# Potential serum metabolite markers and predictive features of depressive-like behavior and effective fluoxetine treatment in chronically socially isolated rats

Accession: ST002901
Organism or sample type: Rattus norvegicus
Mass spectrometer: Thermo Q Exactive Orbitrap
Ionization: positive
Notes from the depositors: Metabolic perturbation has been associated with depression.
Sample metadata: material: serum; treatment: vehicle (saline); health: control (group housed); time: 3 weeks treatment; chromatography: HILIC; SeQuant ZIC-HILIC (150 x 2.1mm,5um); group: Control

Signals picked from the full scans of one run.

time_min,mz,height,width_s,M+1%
14.16,200.128,2.5e4,115,-
14.16,238.080,2.4e4,62,-
14.22,161.128,8.3e4,23,-
14.22,83.069,7.7e4,66,-
14.22,113.963,4.0e4,26,-
14.22,226.154,3.0e4,26,-
14.27,239.069,1.8e5,13,-
14.27,713.841,6.1e4,16,66
14.27,229.165,5.9e4,13,-
14.27,254.149,5.0e4,13,-
14.27,107.967,4.3e4,62,-
14.27,209.946,3.6e4,52,-
14.27,518.320,3.1e4,33,-
14.27,180.102,2.7e4,118,-
14.33,135.003,1.4e5,69,-
14.33,158.964,6.3e4,43,-
14.33,354.931,3.7e4,23,-
14.33,270.977,3.2e4,43,-
14.33,96.057,2.3e4,26,-
14.33,190.979,2.3e4,79,-
14.33,134.044,2.2e4,36,-
14.38,60.056,4.3e5,20,-
14.38,120.065,3.5e5,194,-
14.38,141.113,3.5e5,26,-
14.38,239.138,2.8e4,20,-
14.38,68.049,2.6e4,128,-
14.38,294.227,2.4e4,26,-
14.43,229.129,1.6e6,13,10
14.43,130.159,4.1e5,23,-
14.43,296.127,2.2e5,10,-
14.43,251.111,1.7e5,13,-
14.43,124.089,1.3e5,33,-
14.43,273.092,7.7e4,13,-
14.43,142.122,7.2e4,36,-
14.43,151.086,3.2e4,108,-
14.43,318.165,2.7e4,13,-
14.49,187.144,4.5e5,20,9
14.49,133.133,3.1e5,13,-
14.49,227.175,8.7e4,16,-
14.49,217.154,6.0e4,26,-
